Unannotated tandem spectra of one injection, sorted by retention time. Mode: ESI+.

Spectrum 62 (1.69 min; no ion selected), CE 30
89.0609(1.000) 105.0707(0.456) 133.0866(0.350) 87.0452(0.289) 100.1129(0.144) 57.0702(0.112) 71.0859(0.110) 91.0550(0.098) 106.0664(0.083) 73.0654(0.083) 55.0546(0.083) 117.0914(0.081) 85.1022(0.077) 83.0862(0.067) 112.8959(0.065) 182.1557(0.063) 177.1129(0.062) 67.0546(0.059) 93.0704(0.055) 131.0863(0.055) 81.0702(0.052) 59.0499(0.049) 90.0639(0.047) 95.0857(0.044) 121.0658(0.043) 69.0702(0.043) 131.0711(0.042) 73.0290(0.041)

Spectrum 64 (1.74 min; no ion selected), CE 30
89.0602(1.000) 133.0865(0.484) 105.0700(0.392) 87.0452(0.249) 100.1130(0.141) 57.0702(0.129) 71.0860(0.115) 91.0550(0.106) 177.1129(0.085) 106.0657(0.085) 117.0914(0.083) 85.1015(0.075) 73.0654(0.072) 55.0545(0.070) 69.0703(0.063) 121.0650(0.060) 83.0856(0.059) 67.0547(0.059) 59.0497(0.056) 131.0711(0.056) 95.0859(0.055) 73.0288(0.054) 90.0641(0.052) 81.0702(0.050) 131.0861(0.047) 79.0550(0.046) 112.8966(0.043) 64.9782(0.040)

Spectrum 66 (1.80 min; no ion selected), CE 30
89.0602(1.000) 133.0867(0.405) 105.0707(0.392) 87.0446(0.268) 100.1129(0.145) 57.0702(0.123) 71.0859(0.108) 85.1015(0.104) 83.0863(0.090) 73.0654(0.079) 117.0913(0.076) 106.0658(0.075) 55.0547(0.066) 91.0549(0.063) 59.0497(0.056) 81.0708(0.053) 73.0289(0.053) 67.0546(0.049) 131.0861(0.049) 177.1137(0.048) 95.0866(0.047) 93.0709(0.046) 131.0711(0.046) 121.0658(0.045) 106.0735(0.042) 90.0634(0.041) 79.0543(0.038) 225.1281(0.035)

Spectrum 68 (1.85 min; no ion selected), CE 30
89.0602(1.000) 133.0865(0.427) 105.0700(0.405) 87.0445(0.296) 57.0702(0.132) 100.1129(0.117) 71.0860(0.112) 85.1016(0.089) 91.0548(0.080) 83.0865(0.077) 79.0549(0.070) 117.0915(0.070) 73.0654(0.069) 106.0658(0.066) 67.0546(0.065) 131.0714(0.064) 55.0551(0.064) 177.1137(0.061) 69.0702(0.052) 121.0656(0.049) 59.0498(0.049) 90.0633(0.049) 73.0289(0.047) 81.0702(0.047) 131.0862(0.045) 225.1281(0.039) 106.0728(0.039) 95.0860(0.039)

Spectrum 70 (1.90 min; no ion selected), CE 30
89.0602(1.000) 133.0866(0.428) 105.0708(0.407) 87.0446(0.270) 57.0703(0.131) 100.1129(0.120) 71.0859(0.115) 85.1016(0.094) 106.0657(0.088) 73.0653(0.083) 83.0863(0.082) 91.0549(0.081) 117.0913(0.075) 81.0703(0.074) 55.0551(0.071) 177.1141(0.057) 73.0288(0.050) 69.0706(0.049) 93.0708(0.048) 59.0499(0.046) 131.0862(0.041) 67.0547(0.041) 95.0859(0.041) 97.1016(0.040) 129.0700(0.038) 131.0709(0.038) 112.8967(0.037) 79.0552(0.034)

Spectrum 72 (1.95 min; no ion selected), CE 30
89.0609(1.000) 133.0874(0.414) 105.0706(0.389) 87.0453(0.264) 57.0702(0.136) 100.1130(0.127) 71.0860(0.125) 73.0654(0.092) 117.0920(0.089) 85.1021(0.088) 91.0550(0.087) 83.0863(0.073) 177.1130(0.072) 69.0704(0.070) 55.0545(0.065) 81.0707(0.061) 131.0711(0.059) 95.0866(0.058) 106.0663(0.056) 131.0861(0.053) 73.0290(0.052) 121.0649(0.048) 129.0709(0.046) 93.0702(0.045) 90.0636(0.041) 79.0549(0.039) 182.1551(0.039) 112.8956(0.039)

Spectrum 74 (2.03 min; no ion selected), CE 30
89.0602(1.000) 133.0865(0.383) 105.0707(0.342) 87.0452(0.241) 100.1129(0.132) 57.0703(0.114) 71.0860(0.105) 85.1015(0.098) 73.0653(0.079) 106.0657(0.076) 117.0913(0.073) 91.0547(0.070) 83.0862(0.065) 55.0551(0.061) 69.0702(0.059) 131.0861(0.055) 90.0640(0.054) 177.1129(0.053) 131.0709(0.050) 81.0702(0.049) 73.0289(0.047) 59.0498(0.047) 121.0656(0.044) 106.0735(0.042) 67.0547(0.041) 95.0859(0.041) 93.0702(0.039) 79.0543(0.038)

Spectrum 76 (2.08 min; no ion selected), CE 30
89.0603(1.000) 133.0866(0.417) 105.0708(0.348) 87.0452(0.272) 57.0703(0.139) 71.0861(0.118) 100.1130(0.117) 85.1015(0.106) 73.0654(0.091) 117.0921(0.086) 106.0657(0.080) 83.0863(0.072) 177.1128(0.070) 91.0549(0.066) 95.0866(0.060) 131.0702(0.059) 55.0546(0.058) 81.0702(0.057) 69.0701(0.056) 73.0290(0.054) 79.0543(0.053) 67.0547(0.051) 111.0453(0.048) 59.0491(0.045) 210.1495(0.037) 131.0861(0.037) 112.8966(0.036) 93.0702(0.035)

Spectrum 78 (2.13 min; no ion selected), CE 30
89.0602(1.000) 133.0866(0.451) 105.0708(0.368) 87.0452(0.281) 71.0860(0.144) 57.0703(0.135) 100.1130(0.130) 85.1016(0.104) 73.0654(0.101) 106.0663(0.086) 117.0914(0.085) 91.0551(0.078) 177.1128(0.072) 55.0544(0.068) 83.0863(0.060) 59.0498(0.056) 73.0291(0.054) 81.0708(0.051) 69.0702(0.051) 93.0700(0.047) 67.0546(0.047) 131.0862(0.047) 95.0859(0.047) 90.0640(0.045) 131.0710(0.043) 112.8965(0.042) 182.1548(0.041) 79.0549(0.040)

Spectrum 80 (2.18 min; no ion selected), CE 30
89.0603(1.000) 133.0866(0.471) 105.0707(0.378) 87.0451(0.293) 57.0703(0.144) 71.0860(0.124) 100.1130(0.116) 85.1015(0.104) 117.0921(0.085) 91.0550(0.081) 73.0654(0.078) 106.0657(0.066) 83.0857(0.064) 177.1120(0.061) 131.0861(0.060) 69.0702(0.058) 55.0545(0.055) 81.0703(0.054) 67.0548(0.052) 131.0710(0.051) 121.0657(0.046) 79.0549(0.045) 90.0640(0.042) 59.0498(0.039) 73.0288(0.039) 95.0858(0.037) 182.1546(0.036) 111.0443(0.032)

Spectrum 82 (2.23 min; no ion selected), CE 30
89.0602(1.000) 133.0866(0.418) 105.0707(0.292) 87.0445(0.256) 57.0703(0.138) 71.0861(0.130) 100.1123(0.122) 85.1017(0.121) 73.0654(0.084) 117.0913(0.081) 91.0550(0.068) 55.0551(0.064) 83.0862(0.064) 106.0656(0.061) 131.0860(0.056) 131.0710(0.055) 79.0544(0.053) 177.1119(0.053) 90.0640(0.050) 69.0701(0.048) 81.0709(0.048) 67.0547(0.046) 93.0709(0.043) 95.0865(0.040) 59.0499(0.039) 73.0290(0.039) 121.0650(0.038) 129.0708(0.035)

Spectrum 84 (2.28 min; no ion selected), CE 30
89.0602(1.000) 133.0866(0.396) 105.0707(0.316) 87.0452(0.241) 71.0860(0.134) 57.0703(0.120) 100.1129(0.104) 85.1020(0.099) 117.0921(0.087) 73.0654(0.068) 91.0550(0.066) 83.0856(0.066) 106.0658(0.065) 177.1136(0.057) 55.0545(0.057) 59.0498(0.046) 90.0640(0.044) 131.0860(0.041) 69.0701(0.040) 131.0701(0.038) 95.0867(0.037) 67.0547(0.036) 73.0292(0.036) 112.8964(0.036) 79.0549(0.035) 81.0702(0.034) 99.1184(0.033) 121.0656(0.032)

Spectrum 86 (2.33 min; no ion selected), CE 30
89.0608(1.000) 133.0866(0.368) 105.0707(0.312) 87.0452(0.251) 71.0860(0.140) 85.1015(0.120) 57.0703(0.102) 100.1132(0.096) 117.0915(0.074) 73.0654(0.072) 83.0856(0.071) 106.0664(0.068) 91.0550(0.065) 177.1137(0.062) 131.0710(0.054) 69.0703(0.049) 67.0547(0.049) 73.0290(0.049) 55.0546(0.046) 131.0858(0.045) 97.1014(0.045) 81.0702(0.044) 95.0857(0.040) 59.0499(0.039) 134.0901(0.038) 90.0641(0.037) 93.0701(0.034) 121.0657(0.033)

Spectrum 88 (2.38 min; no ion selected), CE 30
89.0602(1.000) 133.0866(0.417) 105.0707(0.323) 87.0446(0.243) 57.0702(0.127) 85.1015(0.114) 71.0859(0.113) 100.1130(0.107) 117.0915(0.086) 73.0654(0.080) 177.1120(0.066) 83.0863(0.065) 106.0658(0.059) 69.0703(0.054) 55.0551(0.053) 67.0547(0.051) 81.0702(0.051) 91.0549(0.051) 131.0711(0.045) 90.0639(0.043) 95.0859(0.042) 59.0498(0.041) 93.0709(0.038) 131.0861(0.036) 113.0601(0.035) 79.0551(0.035) 121.0659(0.035) 73.0289(0.032)

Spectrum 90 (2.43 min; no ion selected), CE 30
89.0602(1.000) 133.0867(0.418) 105.0706(0.296) 87.0451(0.262) 57.0703(0.121) 85.1016(0.107) 71.0859(0.102) 73.0654(0.094) 100.1129(0.091) 117.0921(0.084) 83.0864(0.071) 91.0550(0.068) 106.0659(0.060) 177.1138(0.056) 81.0709(0.052) 131.0710(0.049) 55.0547(0.047) 90.0640(0.046) 67.0547(0.044) 59.0498(0.043) 182.1551(0.043) 69.0707(0.042) 95.0860(0.042) 73.0291(0.041) 93.0701(0.040) 97.1017(0.035) 121.0661(0.034) 79.0550(0.034)

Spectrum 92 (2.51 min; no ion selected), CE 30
89.0602(1.000) 133.0865(0.410) 105.0707(0.264) 87.0452(0.232) 71.0861(0.139) 57.0702(0.118) 85.1015(0.106) 100.1129(0.099) 117.0914(0.088) 73.0654(0.086) 83.0865(0.072) 106.0656(0.061) 91.0553(0.060) 177.1129(0.059) 55.0551(0.055) 69.0703(0.051) 131.0860(0.043) 131.0710(0.041) 67.0547(0.039) 59.0499(0.038) 79.0549(0.038) 81.0707(0.036) 90.0643(0.036) 95.0859(0.036) 97.1015(0.033) 93.0700(0.033) 182.1544(0.031) 121.0659(0.030)

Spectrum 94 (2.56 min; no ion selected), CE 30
89.0603(1.000) 133.0865(0.387) 105.0708(0.299) 87.0446(0.265) 71.0860(0.144) 57.0703(0.121) 85.1015(0.106) 100.1131(0.102) 117.0913(0.082) 73.0654(0.078) 91.0549(0.068) 106.0657(0.066) 83.0863(0.061) 177.1129(0.059) 55.0550(0.053) 69.0703(0.047) 81.0709(0.044) 131.0710(0.042) 73.0289(0.041) 112.8964(0.040) 59.0497(0.039) 79.0552(0.039) 95.0859(0.037) 121.0657(0.036) 90.0641(0.035) 93.0709(0.035) 67.0547(0.035) 97.1015(0.035)

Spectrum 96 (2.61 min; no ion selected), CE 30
89.0602(1.000) 133.0865(0.347) 105.0707(0.272) 87.0452(0.236) 57.0703(0.112) 71.0860(0.108) 85.1021(0.096) 73.0654(0.087) 100.1130(0.085) 117.0914(0.076) 55.0551(0.058) 83.0856(0.056) 177.1120(0.056) 69.0702(0.054) 106.0655(0.054) 131.0712(0.051) 91.0548(0.050) 131.0863(0.042) 79.0544(0.041) 95.0859(0.038) 59.0498(0.036) 67.0547(0.036) 73.0289(0.035) 90.0639(0.035) 121.0662(0.034) 81.0702(0.032) 97.1016(0.032) 182.1546(0.030)

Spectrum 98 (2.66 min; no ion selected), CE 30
89.0602(1.000) 133.0866(0.389) 105.0707(0.254) 87.0451(0.238) 57.0703(0.131) 71.0859(0.129) 73.0653(0.105) 100.1123(0.101) 85.1015(0.097) 117.0914(0.081) 106.0663(0.067) 83.0863(0.062) 91.0550(0.057) 55.0551(0.055) 177.1128(0.053) 69.0702(0.049) 67.0547(0.048) 59.0499(0.047) 73.0289(0.046) 81.0701(0.042) 131.0708(0.042) 95.0859(0.041) 121.0657(0.038) 112.8965(0.038) 131.0861(0.035) 79.0550(0.035) 93.0709(0.035) 97.1023(0.034)

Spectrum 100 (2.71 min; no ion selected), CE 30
89.0602(1.000) 133.0873(0.411) 105.0707(0.257) 87.0452(0.229) 57.0702(0.129) 71.0860(0.126) 85.1016(0.112) 117.0914(0.090) 73.0654(0.087) 100.1123(0.083) 177.1127(0.075) 106.0662(0.068) 83.0857(0.063) 91.0552(0.057) 55.0551(0.053) 131.0713(0.048) 69.0700(0.047) 97.1017(0.045) 81.0708(0.044) 59.0497(0.042) 131.0862(0.041) 93.0709(0.040) 90.0640(0.040) 182.1546(0.035) 95.0859(0.033) 73.0290(0.033) 210.1487(0.032) 67.0546(0.032)

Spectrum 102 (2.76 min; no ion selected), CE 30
89.0602(1.000) 133.0864(0.419) 105.0706(0.289) 87.0451(0.257) 71.0860(0.141) 57.0703(0.126) 100.1129(0.122) 85.1015(0.111) 73.0654(0.079) 117.0914(0.075) 177.1129(0.065) 83.0863(0.062) 106.0663(0.061) 91.0542(0.055) 55.0551(0.051) 69.0702(0.051) 131.0711(0.049) 81.0708(0.045) 131.0861(0.043) 59.0498(0.040) 90.0640(0.039) 95.0866(0.038) 73.0290(0.038) 79.0544(0.036) 97.1015(0.033) 182.1547(0.031) 99.1170(0.031) 112.8958(0.031)

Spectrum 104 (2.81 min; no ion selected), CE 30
89.0602(1.000) 133.0866(0.349) 105.0707(0.279) 87.0452(0.241) 57.0703(0.123) 85.1015(0.121) 71.0859(0.112) 100.1130(0.092) 73.0654(0.086) 117.0921(0.080) 177.1129(0.073) 106.0656(0.066) 81.0708(0.055) 91.0549(0.055) 83.0863(0.054) 131.0862(0.051) 73.0291(0.045) 131.0711(0.045) 55.0545(0.045) 90.0635(0.045) 95.0865(0.043) 67.0547(0.043) 79.0549(0.041) 69.0700(0.038) 59.0498(0.037) 134.0902(0.037) 182.1548(0.036) 99.1176(0.035)

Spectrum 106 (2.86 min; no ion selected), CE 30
89.0603(1.000) 133.0866(0.386) 105.0707(0.262) 87.0446(0.241) 71.0860(0.130) 57.0703(0.128) 85.1015(0.115) 73.0653(0.098) 100.1129(0.088) 117.0913(0.076) 106.0664(0.067) 177.1120(0.060) 83.0864(0.054) 91.0551(0.052) 67.0547(0.047) 131.0710(0.047) 69.0701(0.047) 81.0702(0.046) 55.0546(0.045) 95.0858(0.043) 73.0290(0.042) 59.0497(0.039) 112.8965(0.038) 113.0603(0.035) 79.0549(0.034) 131.0863(0.033) 97.1016(0.033) 90.0641(0.031)

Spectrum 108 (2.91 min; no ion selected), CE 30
89.0608(1.000) 133.0865(0.453) 105.0706(0.280) 87.0446(0.238) 71.0860(0.135) 57.0702(0.132) 85.1015(0.095) 100.1129(0.093) 117.0913(0.089) 73.0653(0.080) 177.1136(0.072) 91.0549(0.060) 83.0862(0.056) 106.0658(0.054) 131.0712(0.053) 55.0551(0.049) 67.0547(0.046) 81.0707(0.046) 69.0702(0.045) 59.0498(0.044) 90.0640(0.043) 73.0289(0.040) 131.0862(0.039) 95.0859(0.037) 112.8957(0.036) 99.1168(0.033) 97.1017(0.033) 93.0701(0.030)

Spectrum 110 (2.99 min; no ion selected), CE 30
89.0602(1.000) 133.0864(0.393) 105.0707(0.260) 87.0452(0.234) 71.0859(0.145) 85.1017(0.116) 57.0703(0.115) 100.1129(0.111) 73.0654(0.084) 117.0914(0.078) 177.1129(0.066) 106.0656(0.065) 83.0857(0.064) 91.0547(0.051) 90.0639(0.047) 55.0551(0.045) 69.0702(0.041) 81.0710(0.041) 59.0497(0.040) 99.1175(0.040) 131.0860(0.040) 131.0711(0.036) 95.0860(0.035) 73.0288(0.035) 121.0658(0.034) 79.0550(0.034) 67.0546(0.031) 225.1282(0.029)

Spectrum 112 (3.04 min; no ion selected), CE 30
89.0602(1.000) 133.0865(0.436) 105.0700(0.267) 87.0446(0.266) 57.0702(0.142) 85.1015(0.126) 71.0860(0.119) 117.0913(0.101) 73.0654(0.090) 100.1129(0.085) 106.0662(0.074) 177.1129(0.067) 91.0549(0.060) 83.0862(0.056) 69.0702(0.050) 131.0712(0.048) 55.0546(0.046) 79.0551(0.043) 59.0497(0.042) 95.0859(0.040) 73.0290(0.039) 90.0641(0.038) 67.0546(0.038) 97.1017(0.035) 131.0862(0.034) 99.1169(0.031) 81.0701(0.031) 121.0657(0.028)

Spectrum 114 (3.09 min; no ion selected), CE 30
89.0603(1.000) 133.0865(0.403) 105.0707(0.269) 87.0446(0.244) 71.0860(0.142) 57.0703(0.122) 85.1015(0.106) 100.1130(0.095) 117.0914(0.090) 73.0654(0.089) 106.0664(0.069) 177.1136(0.062) 83.0863(0.060) 91.0548(0.057) 55.0545(0.051) 81.0702(0.047) 131.0862(0.046) 131.0708(0.046) 69.0702(0.041) 67.0547(0.041) 59.0498(0.040) 95.0859(0.040) 73.0291(0.039) 90.0644(0.037) 99.1175(0.037) 97.1016(0.037) 93.0702(0.037) 112.8964(0.036)

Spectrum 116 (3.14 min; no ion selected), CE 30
89.0602(1.000) 133.0865(0.364) 105.0707(0.250) 87.0452(0.215) 71.0860(0.121) 85.1016(0.112) 57.0703(0.106) 100.1128(0.080) 73.0654(0.076) 117.0914(0.070) 83.0857(0.058) 177.1128(0.057) 91.0551(0.051) 106.0655(0.045) 55.0545(0.045) 131.0711(0.044) 59.0498(0.042) 69.0701(0.041) 95.0857(0.038) 81.0702(0.037) 90.0640(0.037) 99.1176(0.037) 79.0550(0.035) 93.0708(0.035) 67.0546(0.034) 73.0288(0.032) 131.0867(0.032) 112.8965(0.027)

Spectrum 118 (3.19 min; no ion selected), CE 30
89.0603(1.000) 133.0865(0.387) 105.0707(0.255) 87.0452(0.228) 71.0860(0.147) 57.0702(0.126) 85.1015(0.109) 100.1131(0.094) 73.0653(0.088) 117.0914(0.079) 177.1128(0.075) 91.0551(0.058) 83.0863(0.058) 55.0551(0.056) 106.0657(0.056) 131.0712(0.052) 69.0701(0.047) 81.0702(0.046) 97.1015(0.043) 90.0639(0.040) 131.0862(0.039) 95.0857(0.037) 121.0658(0.036) 73.0290(0.036) 182.1557(0.035) 93.0709(0.034) 79.0550(0.033) 99.1169(0.032)

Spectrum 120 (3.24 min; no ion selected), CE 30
89.0602(1.000) 133.0865(0.392) 105.0707(0.261) 87.0452(0.230) 57.0703(0.130) 71.0859(0.121) 85.1015(0.099) 73.0653(0.091) 117.0914(0.089) 100.1130(0.085) 177.1128(0.060) 106.0657(0.056) 55.0545(0.054) 83.0863(0.052) 69.0702(0.048) 59.0499(0.047) 91.0548(0.043) 90.0640(0.040) 131.0710(0.039) 81.0701(0.036) 131.0862(0.036) 97.1015(0.035) 182.1550(0.032) 93.0710(0.032) 79.0551(0.032) 129.0699(0.031) 99.1175(0.031) 95.0858(0.030)

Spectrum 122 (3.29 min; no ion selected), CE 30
89.0602(1.000) 133.0865(0.417) 105.0700(0.273) 87.0446(0.214) 71.0859(0.125) 57.0702(0.121) 85.1015(0.112) 100.1130(0.087) 73.0654(0.085) 117.0920(0.079) 91.0549(0.068) 83.0863(0.063) 177.1120(0.056) 131.0709(0.047) 131.0862(0.047) 106.0657(0.046) 69.0702(0.045) 67.0547(0.042) 97.1016(0.041) 81.0701(0.041) 59.0497(0.041) 95.0861(0.039) 55.0546(0.038) 90.0640(0.036) 79.0549(0.034) 121.0658(0.033) 93.0702(0.031) 112.8957(0.030)

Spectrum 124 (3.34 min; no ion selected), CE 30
89.0602(1.000) 133.0865(0.395) 87.0452(0.230) 105.0706(0.226) 57.0703(0.128) 71.0860(0.117) 85.1015(0.102) 100.1130(0.084) 73.0653(0.081) 117.0914(0.075) 83.0856(0.060) 106.0663(0.059) 177.1136(0.056) 91.0550(0.053) 69.0702(0.051) 131.0862(0.048) 55.0545(0.047) 59.0497(0.044) 81.0701(0.042) 73.0290(0.041) 67.0547(0.040) 93.0709(0.040) 90.0631(0.037) 131.0717(0.036) 97.1015(0.035) 79.0550(0.035) 95.0859(0.034) 99.1176(0.028)

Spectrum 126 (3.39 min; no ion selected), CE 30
89.0602(1.000) 133.0865(0.415) 105.0706(0.249) 87.0446(0.247) 71.0859(0.139) 57.0703(0.125) 85.1014(0.102) 73.0654(0.092) 117.0914(0.087) 100.1131(0.084) 177.1128(0.069) 91.0549(0.054) 83.0862(0.053) 81.0702(0.050) 131.0860(0.046) 55.0546(0.045) 97.1016(0.045) 67.0546(0.045) 106.0658(0.045) 69.0702(0.043) 95.0858(0.042) 131.0710(0.042) 93.0703(0.042) 79.0549(0.036) 73.0290(0.033) 59.0498(0.032) 90.0641(0.030) 117.0702(0.030)

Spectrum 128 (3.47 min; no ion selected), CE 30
89.0602(1.000) 133.0865(0.377) 105.0707(0.244) 87.0446(0.238) 71.0860(0.135) 57.0702(0.123) 85.1016(0.116) 117.0913(0.095) 73.0654(0.087) 91.0550(0.068) 100.1129(0.066) 177.1129(0.058) 67.0547(0.057) 83.0862(0.053) 81.0708(0.053) 106.0664(0.048) 55.0546(0.046) 131.0711(0.046) 69.0702(0.046) 131.0862(0.044) 95.0860(0.044) 93.0702(0.042) 59.0498(0.042) 79.0550(0.041) 90.0634(0.035) 73.0290(0.031) 97.1016(0.031) 129.0710(0.030)

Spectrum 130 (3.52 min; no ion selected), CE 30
89.0608(1.000) 133.0865(0.426) 105.0706(0.240) 87.0452(0.223) 71.0859(0.140) 57.0703(0.135) 85.1015(0.112) 73.0654(0.097) 117.0912(0.090) 91.0549(0.083) 100.1130(0.066) 177.1129(0.062) 131.0861(0.058) 81.0702(0.057) 67.0547(0.056) 83.0863(0.056) 93.0702(0.052) 55.0545(0.052) 95.0858(0.052) 131.0712(0.047) 69.0702(0.046) 129.0709(0.045) 79.0550(0.043) 106.0659(0.043) 59.0497(0.040) 97.1016(0.038) 119.0858(0.037) 90.0641(0.036)

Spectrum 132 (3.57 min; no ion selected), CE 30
89.0608(1.000) 133.0866(0.391) 87.0452(0.225) 105.0708(0.209) 71.0860(0.141) 57.0703(0.124) 85.1015(0.109) 117.0913(0.092) 73.0654(0.078) 91.0551(0.070) 100.1129(0.068) 177.1129(0.065) 93.0702(0.058) 67.0547(0.057) 83.0862(0.057) 106.0663(0.056) 131.0860(0.054) 81.0702(0.054) 95.0859(0.051) 69.0701(0.047) 55.0546(0.046) 59.0498(0.044) 79.0550(0.043) 119.0859(0.041) 131.0710(0.040) 97.1016(0.039) 129.0709(0.036) 117.0702(0.034)

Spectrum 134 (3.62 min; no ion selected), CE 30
89.0602(1.000) 133.0866(0.422) 87.0452(0.245) 105.0707(0.235) 57.0703(0.151) 71.0859(0.140) 85.1015(0.130) 117.0914(0.090) 73.0654(0.088) 91.0550(0.072) 100.1129(0.071) 131.0861(0.061) 177.1121(0.060) 81.0702(0.059) 93.0702(0.058) 67.0547(0.057) 95.0859(0.056) 83.0864(0.055) 59.0498(0.049) 55.0546(0.047) 106.0658(0.047) 79.0549(0.046) 90.0639(0.044) 119.0862(0.043) 69.0701(0.043) 117.0708(0.043) 131.0711(0.042) 129.0708(0.038)

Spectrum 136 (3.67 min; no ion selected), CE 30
89.0608(1.000) 133.0866(0.390) 87.0446(0.230) 105.0706(0.228) 57.0703(0.137) 85.1015(0.131) 71.0860(0.130) 117.0913(0.093) 73.0653(0.090) 91.0549(0.071) 177.1136(0.064) 100.1130(0.062) 93.0702(0.060) 81.0708(0.059) 95.0858(0.058) 83.0857(0.057) 55.0551(0.054) 131.0861(0.052) 67.0546(0.051) 59.0496(0.050) 69.0702(0.050) 97.1016(0.048) 131.0711(0.046) 106.0658(0.042) 90.0634(0.039) 79.0551(0.039) 73.0290(0.039) 119.0860(0.038)

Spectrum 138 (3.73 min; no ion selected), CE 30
89.0602(1.000) 133.0865(0.396) 105.0708(0.212) 87.0446(0.206) 71.0860(0.146) 85.1015(0.132) 57.0703(0.124) 73.0653(0.087) 117.0915(0.082) 91.0549(0.075) 100.1129(0.067) 131.0861(0.059) 95.0859(0.057) 177.1120(0.055) 83.0862(0.055) 93.0702(0.055) 81.0707(0.053) 69.0702(0.052) 67.0546(0.051) 55.0545(0.048) 106.0657(0.046) 90.0639(0.045) 97.1023(0.044) 59.0497(0.043) 79.0550(0.040) 131.0712(0.039) 121.1020(0.036) 117.0702(0.036)

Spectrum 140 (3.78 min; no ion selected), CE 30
89.0602(1.000) 133.0865(0.418) 87.0445(0.243) 105.0706(0.198) 71.0859(0.146) 57.0703(0.133) 85.1015(0.123) 73.0653(0.089) 117.0914(0.088) 100.1128(0.070) 91.0548(0.068) 177.1120(0.066) 81.0702(0.064) 131.0862(0.063) 69.0702(0.058) 83.0862(0.058) 95.0860(0.056) 67.0547(0.055) 93.0702(0.054) 59.0498(0.053) 106.0655(0.053) 55.0546(0.051) 79.0549(0.046) 131.0712(0.043) 90.0640(0.043) 97.1016(0.036) 129.0706(0.034) 117.0708(0.034)

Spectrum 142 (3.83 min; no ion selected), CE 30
89.0602(1.000) 133.0865(0.403) 105.0706(0.207) 87.0446(0.205) 71.0860(0.141) 57.0703(0.130) 85.1016(0.128) 73.0654(0.088) 117.0914(0.084) 100.1130(0.072) 83.0864(0.069) 91.0549(0.068) 131.0861(0.061) 177.1137(0.059) 67.0547(0.059) 81.0702(0.058) 93.0702(0.058) 69.0702(0.056) 95.0858(0.052) 106.0663(0.050) 55.0546(0.046) 59.0498(0.045) 90.0633(0.041) 79.0550(0.039) 97.1014(0.039) 117.0708(0.037) 119.0860(0.036) 131.0711(0.036)

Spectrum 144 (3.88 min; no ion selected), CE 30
89.0608(1.000) 133.0865(0.396) 87.0445(0.223) 105.0700(0.184) 71.0859(0.138) 85.1015(0.117) 57.0703(0.112) 73.0653(0.106) 117.0914(0.083) 100.1130(0.068) 81.0703(0.062) 91.0549(0.060) 177.1128(0.058) 95.0866(0.055) 83.0863(0.055) 67.0547(0.053) 93.0703(0.049) 69.0702(0.048) 59.0498(0.048) 55.0547(0.044) 90.0639(0.043) 106.0664(0.042) 131.0861(0.041) 131.0711(0.040) 117.0708(0.038) 119.0858(0.037) 97.1016(0.037) 79.0548(0.034)

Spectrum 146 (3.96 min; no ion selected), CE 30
89.0602(1.000) 133.0865(0.385) 87.0452(0.269) 105.0707(0.197) 71.0860(0.143) 57.0703(0.133) 85.1016(0.132) 73.0653(0.093) 117.0914(0.086) 91.0549(0.069) 177.1136(0.064) 100.1129(0.061) 83.0863(0.059) 69.0702(0.056) 81.0709(0.055) 67.0547(0.052) 106.0658(0.051) 55.0545(0.050) 95.0860(0.050) 93.0701(0.049) 131.0861(0.044) 59.0498(0.044) 97.1015(0.044) 131.0710(0.041) 79.0549(0.039) 90.0641(0.038) 119.0860(0.035) 73.0289(0.034)

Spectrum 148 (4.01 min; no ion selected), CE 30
89.0602(1.000) 133.0865(0.421) 87.0446(0.230) 105.0707(0.196) 71.0859(0.145) 57.0703(0.131) 85.1014(0.126) 117.0912(0.090) 73.0653(0.089) 91.0550(0.076) 100.1123(0.064) 83.0856(0.061) 177.1137(0.057) 67.0547(0.055) 55.0546(0.053) 131.0861(0.052) 81.0702(0.052) 95.0859(0.051) 106.0657(0.050) 93.0702(0.046) 59.0498(0.046) 79.0551(0.045) 69.0702(0.044) 97.1017(0.044) 90.0640(0.043) 119.0860(0.039) 131.0710(0.037) 134.0901(0.030)

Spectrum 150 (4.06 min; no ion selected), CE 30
89.0608(1.000) 133.0865(0.375) 87.0452(0.215) 105.0707(0.186) 71.0860(0.137) 57.0703(0.129) 85.1014(0.115) 73.0654(0.099) 117.0913(0.082) 100.1130(0.076) 177.1128(0.064) 91.0550(0.061) 83.0863(0.059) 67.0547(0.057) 81.0703(0.057) 93.0701(0.053) 95.0859(0.053) 69.0702(0.050) 131.0861(0.050) 106.0658(0.046) 55.0550(0.046) 97.1016(0.045) 79.0550(0.044) 59.0497(0.044) 73.0288(0.040) 90.0640(0.037) 131.0711(0.035) 119.0860(0.033)

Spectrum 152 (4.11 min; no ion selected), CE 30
89.0602(1.000) 133.0865(0.425) 87.0452(0.233) 105.0707(0.199) 71.0859(0.145) 57.0703(0.139) 85.1015(0.121) 117.0914(0.103) 73.0654(0.087) 91.0550(0.065) 177.1129(0.064) 100.1129(0.061) 81.0702(0.060) 83.0863(0.057) 131.0861(0.054) 93.0703(0.054) 106.0664(0.053) 69.0701(0.050) 95.0858(0.050) 67.0547(0.049) 59.0498(0.049) 55.0546(0.046) 90.0640(0.044) 79.0550(0.044) 97.1016(0.040) 99.1176(0.037) 73.0290(0.037) 131.0709(0.036)

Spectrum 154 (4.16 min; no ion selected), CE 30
89.0603(1.000) 133.0865(0.392) 87.0452(0.230) 105.0706(0.186) 71.0860(0.135) 57.0702(0.124) 85.1015(0.117) 117.0912(0.098) 73.0653(0.085) 100.1130(0.070) 69.0702(0.060) 91.0549(0.060) 177.1137(0.058) 83.0862(0.057) 81.0702(0.052) 95.0859(0.049) 93.0703(0.047) 106.0657(0.047) 55.0545(0.046) 131.0861(0.046) 67.0546(0.045) 59.0497(0.043) 97.1015(0.039) 131.0710(0.039) 90.0640(0.037) 73.0290(0.035) 79.0550(0.032) 99.1176(0.031)

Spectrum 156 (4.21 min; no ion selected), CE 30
89.0602(1.000) 133.0866(0.396) 87.0451(0.233) 105.0706(0.188) 57.0703(0.138) 71.0859(0.137) 85.1015(0.112) 73.0653(0.090) 117.0913(0.087) 100.1129(0.077) 91.0550(0.059) 69.0702(0.058) 83.0863(0.056) 59.0498(0.056) 106.0657(0.054) 177.1127(0.054) 81.0702(0.054) 55.0550(0.049) 95.0859(0.048) 131.0862(0.047) 131.0709(0.046) 93.0701(0.046) 67.0547(0.045) 97.1016(0.043) 79.0549(0.039) 90.0633(0.037) 73.0289(0.037) 99.1176(0.031)

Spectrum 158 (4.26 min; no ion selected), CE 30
89.0602(1.000) 133.0864(0.389) 87.0452(0.215) 105.0707(0.167) 71.0859(0.136) 85.1015(0.131) 57.0703(0.120) 117.0913(0.096) 73.0653(0.095) 83.0863(0.067) 100.1129(0.066) 91.0549(0.060) 106.0656(0.059) 177.1128(0.054) 81.0702(0.054) 95.0859(0.053) 69.0701(0.053) 67.0546(0.048) 131.0862(0.044) 59.0498(0.043) 55.0546(0.043) 97.1016(0.041) 79.0551(0.040) 93.0709(0.040) 131.0710(0.039) 99.1175(0.034) 73.0290(0.032) 119.0859(0.032)

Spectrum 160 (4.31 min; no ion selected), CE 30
89.0602(1.000) 133.0865(0.403) 87.0451(0.239) 105.0706(0.188) 71.0859(0.135) 85.1015(0.135) 57.0703(0.128) 73.0653(0.101) 117.0914(0.088) 100.1122(0.072) 83.0857(0.069) 81.0708(0.063) 91.0542(0.060) 177.1128(0.060) 95.0860(0.054) 67.0547(0.052) 59.0498(0.052) 106.0658(0.052) 69.0702(0.047) 90.0633(0.045) 131.0861(0.044) 131.0710(0.042) 93.0709(0.042) 97.1015(0.041) 119.0859(0.041) 79.0548(0.040) 73.0290(0.039) 55.0551(0.037)

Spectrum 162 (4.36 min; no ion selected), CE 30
89.0602(1.000) 133.0865(0.386) 87.0451(0.221) 105.0707(0.188) 57.0703(0.138) 71.0859(0.135) 85.1015(0.118) 73.0654(0.092) 117.0913(0.087) 83.0857(0.072) 100.1130(0.071) 91.0549(0.070) 177.1120(0.068) 69.0702(0.059) 81.0702(0.058) 93.0702(0.057) 106.0656(0.056) 67.0548(0.056) 55.0545(0.054) 95.0858(0.052) 59.0497(0.051) 131.0860(0.044) 97.1016(0.041) 131.0710(0.039) 90.0634(0.039) 79.0549(0.039) 119.0860(0.036) 73.0290(0.032)

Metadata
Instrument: Waters SYNAPT G2-S
